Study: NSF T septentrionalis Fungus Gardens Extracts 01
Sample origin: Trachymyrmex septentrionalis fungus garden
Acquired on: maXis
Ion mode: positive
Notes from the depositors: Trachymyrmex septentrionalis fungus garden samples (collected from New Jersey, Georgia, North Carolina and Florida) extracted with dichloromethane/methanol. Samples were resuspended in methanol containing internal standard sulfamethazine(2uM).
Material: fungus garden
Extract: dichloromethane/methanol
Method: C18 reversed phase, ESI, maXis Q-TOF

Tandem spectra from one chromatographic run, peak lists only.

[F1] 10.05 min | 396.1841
199.966 100
394.347 39
201.966 12
165.979 6
166.982 5
167.033 5
241.175 4

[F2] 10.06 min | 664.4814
664.481 100
509.454 65
552.353 61
257.227 29
440.228 18
303.228 18
352.299 17
492.332 16
553.350 16
260.134 15
351.300 14
380.203 12
278.136 11
510.456 11
369.316 11
334.207 11
554.365 10
662.501 10

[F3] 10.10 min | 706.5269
706.521 100
594.399 61
595.398 34
482.272 29
563.504 20
306.134 14
353.142 12
324.144 11
548.394 9
483.277 9
334.127 8
352.131 7
436.273 7
418.259 6
210.097 6
353.280 6
564.503 6
550.402 6

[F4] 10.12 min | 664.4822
664.478 100
509.459 80
303.233 76
552.350 70
257.225 40
662.499 36
553.357 33
510.463 32
193.121 29
380.205 15
548.397 14
351.301 14
495.269 14
258.233 13
551.328 13
440.230 11
604.459 11
390.261 11

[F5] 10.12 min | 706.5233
706.531 100
594.398 55
483.284 14
464.288 13
482.274 13
418.257 12
595.395 12
550.412 12
563.506 12
324.143 10
704.469 9
438.298 9
436.275 9
595.426 8
245.141 8
596.393 8
648.439 7
703.515 7

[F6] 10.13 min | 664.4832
509.454 100
257.229 71
664.479 67
552.353 46
510.460 25
662.498 22
351.301 21
495.274 18
553.355 17
369.309 16
303.235 16
370.317 13
352.300 11
278.138 11
333.289 10
380.209 10
258.227 10
523.464 9

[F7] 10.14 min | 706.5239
706.523 100
594.399 38
392.274 30
703.523 26
595.414 23
482.276 18
563.497 15
483.294 14
272.131 13
703.459 12
549.370 11
704.479 11
359.148 11
661.535 10
356.077 10
359.031 10
438.285 10
404.335 10

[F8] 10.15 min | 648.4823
378.228 100
286.143 88
177.090 84
337.233 59
322.166 43
304.157 39
379.233 37
245.117 35
265.180 30
309.202 25
193.119 25
406.225 21
332.222 20
462.284 19
648.480 19
646.257 18
360.220 17
287.145 16

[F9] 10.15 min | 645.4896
177.088 100
265.176 81
286.143 77
193.121 68
337.238 49
309.204 47
332.226 46
304.155 46
643.507 41
378.225 40
322.168 36
308.289 35
406.220 26
258.144 23
643.467 21
469.346 21
379.231 19
190.129 17

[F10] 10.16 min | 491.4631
284.295 100
420.418 51
285.297 36
364.357 23
252.229 11
421.425 10
491.469 9
182.194 8
488.346 8
266.284 7
253.235 6
489.344 5
365.354 5
247.239 5

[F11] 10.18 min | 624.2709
624.273 100
568.213 96
512.146 54
569.217 46
361.136 43
570.209 28
417.200 14
513.152 13
622.031 13
362.132 10
362.053 8
305.075 8
621.441 7
303.228 7
418.194 7
221.041 6
245.088 6
307.071 6

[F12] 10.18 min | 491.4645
284.294 100
420.418 69
421.420 25
285.299 16
488.344 8
253.236 7
252.227 5
182.189 5
183.196 5
333.294 5
364.366 5
337.815 5
318.795 4
205.192 4

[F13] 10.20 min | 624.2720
624.273 100
568.215 55
622.031 28
512.147 27
417.198 22
361.140 21
221.041 17
345.158 15
212.150 13
569.214 12
570.212 9
204.141 8
570.426 8
418.195 8
505.466 8
295.120 8
338.176 7
177.050 7

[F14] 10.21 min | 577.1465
410.161 100
187.112 48
411.164 34
243.173 16
215.181 14
354.097 14
412.164 12
382.165 8
244.179 8
188.116 7
261.133 6
201.162 6
466.316 5
229.156 5
577.142 5

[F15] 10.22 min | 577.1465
410.162 100
243.174 37
411.162 28
187.111 28
354.098 20
577.151 13
261.133 10
244.183 9
215.179 8
354.192 8
355.106 7
412.157 6
167.994 6
173.097 5
384.174 5
396.150 5
382.160 5
229.158 5

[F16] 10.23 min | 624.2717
624.273 100
568.209 62
569.214 27
361.140 23
512.148 17
417.201 9
305.076 8
380.052 6
570.209 6
345.162 5
514.146 5
362.144 4
456.082 3
401.225 3
418.204 3
513.146 3
379.149 3
289.105 3

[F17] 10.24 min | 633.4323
633.437 100
521.305 19
241.074 14
523.324 12
327.226 11
197.078 8
522.300 7
191.180 7
221.038 6
579.387 6
291.147 6
525.324 6
409.183 5
213.112 5
254.144 5
173.132 5
574.462 5
355.254 4

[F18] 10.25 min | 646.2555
646.255 100
304.153 15
286.141 14
535.326 7
434.288 6
378.224 6
305.155 5
350.156 5
276.164 4
322.166 4
406.220 4
227.109 4
490.354 4
462.290 3
190.127 3
587.409 3
245.117 3
435.293 3

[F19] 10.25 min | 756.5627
204.088 100
186.077 69
295.079 59
267.085 24
221.082 21
237.164 18
293.138 18
313.088 18
480.274 18
253.077 17
210.185 17
335.226 15
276.117 14
537.513 14
195.000 13
526.412 13
230.079 13
322.145 13

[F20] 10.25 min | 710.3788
710.381 100
424.273 14
625.283 7
246.143 7
290.136 6
368.198 6
336.138 6
336.174 6
707.515 6
233.128 6
294.139 6
480.346 6
238.074 5
323.110 5
247.101 5
312.145 5
554.409 4
276.167 4

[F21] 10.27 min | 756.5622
204.087 100
186.076 60
313.095 35
311.076 24
279.204 19
278.082 16
295.084 16
217.195 15
229.082 15
191.152 14
275.059 14
215.142 14
248.873 12
207.136 12
539.451 12
263.126 12
379.205 12
271.248 12

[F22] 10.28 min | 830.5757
830.572 100
828.555 16
770.547 16
334.164 12
297.125 9
306.180 6
335.163 5
339.114 4
415.206 4
239.105 4
311.244 4
333.186 4
352.173 4
769.542 4
489.326 3
277.106 3
217.111 3
312.202 3

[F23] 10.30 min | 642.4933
202.073 100
314.193 64
296.188 63
211.063 55
229.072 53
398.335 37
213.077 32
193.055 31
315.212 31
286.198 27
268.189 24
269.196 23
212.069 21
427.227 18
556.447 17
279.193 16
253.068 16
426.321 15

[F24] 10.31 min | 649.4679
649.464 100
647.449 37
537.339 15
535.326 7
213.076 6
587.423 5
538.349 5
477.316 4
304.155 4
211.059 3
263.126 3
276.165 3
229.077 3
536.366 3
195.106 3
312.155 3
350.166 3
589.459 3

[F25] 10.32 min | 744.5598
204.087 100
186.076 58
742.522 14
205.092 8
187.082 7
632.419 5
633.420 4

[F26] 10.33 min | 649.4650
649.464 100
647.450 35
537.336 19
213.075 10
538.350 9
589.435 7
425.224 4
646.271 4
214.074 3
535.331 3
365.187 3
350.166 3
406.221 3
647.270 3
477.327 3
286.143 3
410.259 3
229.068 3

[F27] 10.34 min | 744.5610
204.087 100
186.077 53
205.090 12
187.079 4

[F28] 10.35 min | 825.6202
334.166 100
766.542 55
352.172 47
288.157 24
767.545 23
316.150 20
335.174 19
307.176 15
306.172 15
530.371 13
768.552 11
270.147 11
473.305 10
464.304 9
244.172 8
529.364 8
353.183 7
317.159 7

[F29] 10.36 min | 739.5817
308.148 100
204.088 20
288.122 17
290.137 15
306.131 15
309.150 13
244.140 8
186.077 8
262.143 6
307.133 6
209.081 5
291.148 4
567.329 4
420.280 4
666.530 4
280.148 4
739.576 4
199.101 4

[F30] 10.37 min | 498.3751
207.118 100
333.249 13
261.261 12
495.284 12
263.272 12
255.223 11
334.266 11
223.149 10
200.901 10
401.275 10
302.244 9
191.071 9
289.190 9
241.100 9
229.101 9
257.139 9
234.149 8
249.060 8
